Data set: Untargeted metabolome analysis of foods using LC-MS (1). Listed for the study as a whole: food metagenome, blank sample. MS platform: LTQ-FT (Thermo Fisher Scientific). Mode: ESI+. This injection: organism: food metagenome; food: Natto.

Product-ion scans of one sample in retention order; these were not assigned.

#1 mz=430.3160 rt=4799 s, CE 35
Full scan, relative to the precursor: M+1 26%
130.033 : 4, 147.998 : 5, 309.287 : 6, 384.416 : 6, 394.296 : 33
412.331 : 100

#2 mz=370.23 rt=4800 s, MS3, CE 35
130.080 : 58, 148.035 : 80, 149.139 : 4, 205.318 : 5, 223.171 : 33
240.194 : 37, 324.323 : 49, 325.161 : 6, 342.129 : 100, 352.174 : 97

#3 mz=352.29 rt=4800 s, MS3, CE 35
130.036 : 100, 134.968 : 13, 137.124 : 9, 149.257 : 11, 205.256 : 35
223.140 : 99, 306.399 : 21, 310.083 : 20, 324.195 : 32, 334.395 : 10

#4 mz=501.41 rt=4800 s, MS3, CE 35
441.248 : 15, 442.408 : 100

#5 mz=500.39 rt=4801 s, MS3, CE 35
441.318 : 100, 442.334 : 18

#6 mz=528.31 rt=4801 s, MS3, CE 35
239.255 : 39, 417.630 : 100, 470.408 : 25, 492.963 : 58, 510.307 : 36
522.389 : 41

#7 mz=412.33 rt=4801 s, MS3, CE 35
247.281 : 4, 366.253 : 7, 384.178 : 14, 394.337 : 100

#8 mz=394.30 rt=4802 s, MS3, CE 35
130.126 : 25, 165.070 : 9, 247.391 : 4, 265.061 : 40, 293.319 : 7
366.279 : 100

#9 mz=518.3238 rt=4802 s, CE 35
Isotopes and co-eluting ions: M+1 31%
184.025 : 20, 500.387 : 100, 501.466 : 53

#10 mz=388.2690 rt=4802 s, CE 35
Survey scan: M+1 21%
130.085 : 4, 148.030 : 7, 342.084 : 8, 352.203 : 23, 370.311 : 100

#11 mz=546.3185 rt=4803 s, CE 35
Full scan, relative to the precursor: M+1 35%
212.024 : 6, 335.345 : 51, 496.086 : 3, 521.503 : 3, 528.311 : 100

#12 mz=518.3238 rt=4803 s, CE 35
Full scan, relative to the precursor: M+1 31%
183.986 : 13, 185.074 : 10, 500.758 : 3, 501.430 : 100, 502.487 : 69

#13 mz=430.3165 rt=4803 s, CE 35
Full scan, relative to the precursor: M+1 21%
130.027 : 4, 148.091 : 4, 309.317 : 5, 384.404 : 6, 394.361 : 35
412.360 : 100

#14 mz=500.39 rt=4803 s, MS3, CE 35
441.280 : 100, 442.395 : 12

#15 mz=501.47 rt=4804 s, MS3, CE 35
441.201 : 10, 442.363 : 100

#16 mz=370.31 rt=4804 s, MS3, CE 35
130.011 : 43, 148.011 : 52, 205.309 : 8, 223.190 : 18, 240.170 : 24
258.379 : 5, 324.360 : 34, 325.039 : 4, 342.263 : 84, 352.371 : 100

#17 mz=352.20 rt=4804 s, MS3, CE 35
110.911 : 4, 129.921 : 93, 135.016 : 4, 164.976 : 8, 205.127 : 9
223.198 : 100, 306.412 : 9, 310.177 : 12, 324.199 : 18, 334.149 : 5

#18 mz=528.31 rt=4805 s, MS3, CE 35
185.121 : 24, 203.013 : 19, 207.744 : 15, 331.107 : 27, 398.389 : 39
428.403 : 31, 463.992 : 24, 484.473 : 100, 498.421 : 26, 510.637 : 19

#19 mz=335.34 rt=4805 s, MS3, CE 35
133.116 : 66, 144.883 : 40, 159.007 : 39, 161.009 : 66, 175.054 : 37
177.180 : 63, 187.096 : 50, 247.070 : 36, 279.315 : 33, 317.481 : 100

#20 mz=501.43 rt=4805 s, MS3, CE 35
262.070 : 6, 441.732 : 39, 442.363 : 100, 443.360 : 37

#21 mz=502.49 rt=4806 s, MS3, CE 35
262.526 : 4, 413.129 : 3, 415.248 : 7, 442.236 : 15, 443.385 : 100

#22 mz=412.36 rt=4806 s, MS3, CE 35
129.964 : 4, 366.380 : 5, 384.364 : 11, 394.419 : 100

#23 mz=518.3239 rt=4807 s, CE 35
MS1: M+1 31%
184.018 : 17, 500.405 : 100, 501.376 : 31

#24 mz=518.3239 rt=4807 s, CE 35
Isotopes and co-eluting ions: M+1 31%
184.131 : 9, 185.165 : 4, 500.413 : 4, 501.577 : 15, 502.413 : 100

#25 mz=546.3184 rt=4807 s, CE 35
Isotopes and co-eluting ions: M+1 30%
211.926 : 7, 335.311 : 43, 528.255 : 100, 536.833 : 4

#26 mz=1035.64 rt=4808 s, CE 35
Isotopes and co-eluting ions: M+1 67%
500.452 : 33, 518.361 : 100, 532.452 : 5, 621.410 : 15

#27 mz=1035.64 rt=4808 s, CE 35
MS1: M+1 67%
500.489 : 32, 501.583 : 11, 518.397 : 100, 519.432 : 53, 532.314 : 5
621.341 : 13, 622.461 : 4, 1018.503 : 6, 1019.255 : 4

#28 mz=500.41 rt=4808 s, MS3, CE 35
441.240 : 100, 442.405 : 16

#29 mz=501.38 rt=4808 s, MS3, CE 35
441.228 : 23, 442.373 : 100

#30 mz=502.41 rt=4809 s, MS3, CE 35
442.435 : 25, 443.411 : 100

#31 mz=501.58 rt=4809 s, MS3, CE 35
442.228 : 37, 443.361 : 100

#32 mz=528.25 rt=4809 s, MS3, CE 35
185.023 : 23, 238.570 : 56, 256.111 : 100, 298.257 : 69, 337.336 : 99
363.148 : 62, 414.158 : 55, 510.369 : 77

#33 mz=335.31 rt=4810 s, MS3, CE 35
116.996 : 50, 122.972 : 39, 135.101 : 37, 146.981 : 35, 161.017 : 37
175.066 : 48, 201.031 : 42, 261.232 : 100, 299.256 : 85, 317.411 : 99

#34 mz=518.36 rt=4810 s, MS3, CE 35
184.038 : 14, 500.468 : 100

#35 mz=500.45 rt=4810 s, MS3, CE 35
261.191 : 4, 441.306 : 100

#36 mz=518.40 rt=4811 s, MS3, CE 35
184.093 : 16, 500.383 : 100

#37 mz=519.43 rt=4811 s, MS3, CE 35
184.074 : 22, 185.192 : 5, 290.449 : 7, 336.041 : 8, 501.322 : 100

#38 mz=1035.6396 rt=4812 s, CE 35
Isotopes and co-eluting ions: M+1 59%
500.411 : 39, 518.433 : 100, 532.495 : 10, 621.372 : 10

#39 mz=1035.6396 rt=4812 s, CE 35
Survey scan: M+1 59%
500.429 : 33, 501.335 : 12, 518.385 : 100, 519.348 : 32, 532.326 : 7
533.434 : 4, 621.281 : 10, 622.242 : 3

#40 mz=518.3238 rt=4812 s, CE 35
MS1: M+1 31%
184.097 : 15, 185.029 : 6, 186.079 : 3, 500.579 : 5, 501.377 : 18
502.422 : 100

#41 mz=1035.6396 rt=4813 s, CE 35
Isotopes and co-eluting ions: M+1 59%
500.328 : 31, 501.411 : 34, 502.392 : 10, 518.386 : 90, 519.412 : 100
520.374 : 24, 532.403 : 10, 533.480 : 6, 621.396 : 5, 622.356 : 13

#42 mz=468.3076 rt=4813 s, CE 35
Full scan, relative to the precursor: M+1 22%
183.973 : 18, 450.376 : 100

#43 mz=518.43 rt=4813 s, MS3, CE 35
184.065 : 25, 500.457 : 100

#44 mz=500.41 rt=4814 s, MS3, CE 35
247.308 : 4, 317.466 : 6, 441.323 : 100

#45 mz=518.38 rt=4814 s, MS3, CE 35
184.079 : 20, 500.471 : 100

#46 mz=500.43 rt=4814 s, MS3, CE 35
181.057 : 13, 197.419 : 3, 261.343 : 8, 441.418 : 100, 442.237 : 9

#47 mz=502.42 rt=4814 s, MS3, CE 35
244.108 : 4, 442.275 : 29, 443.355 : 100

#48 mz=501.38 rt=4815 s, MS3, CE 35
441.511 : 19, 442.322 : 100, 443.434 : 31

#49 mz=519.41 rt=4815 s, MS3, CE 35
184.163 : 14, 184.884 : 5, 190.883 : 3, 501.401 : 100

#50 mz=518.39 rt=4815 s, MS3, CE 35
184.036 : 26, 500.407 : 100

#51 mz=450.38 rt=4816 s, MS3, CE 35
166.167 : 5, 391.321 : 100

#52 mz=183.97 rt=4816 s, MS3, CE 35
86.021 : 100, 124.961 : 55

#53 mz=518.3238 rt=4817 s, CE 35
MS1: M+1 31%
184.049 : 16, 500.380 : 100

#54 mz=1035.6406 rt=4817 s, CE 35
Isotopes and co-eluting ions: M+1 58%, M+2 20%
500.330 : 40, 518.393 : 100, 532.489 : 5, 621.398 : 13

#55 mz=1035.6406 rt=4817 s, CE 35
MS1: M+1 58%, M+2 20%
500.408 : 33, 501.410 : 7, 518.395 : 100, 519.453 : 22, 532.484 : 7
621.352 : 10

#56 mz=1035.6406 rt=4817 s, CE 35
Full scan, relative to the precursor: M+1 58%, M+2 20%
500.432 : 33, 501.411 : 35, 502.503 : 6, 518.435 : 100, 519.410 : 98
520.349 : 17, 532.475 : 7, 533.454 : 7, 621.317 : 10, 622.312 : 12

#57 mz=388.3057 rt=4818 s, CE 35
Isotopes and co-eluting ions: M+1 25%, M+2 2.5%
352.270 : 7, 370.317 : 100

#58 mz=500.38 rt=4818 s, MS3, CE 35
441.351 : 100

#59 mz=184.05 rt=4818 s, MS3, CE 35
59.985 : 9, 85.989 : 100, 87.799 : 4, 125.101 : 10, 166.065 : 5

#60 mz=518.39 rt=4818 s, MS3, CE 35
184.028 : 18, 500.465 : 100
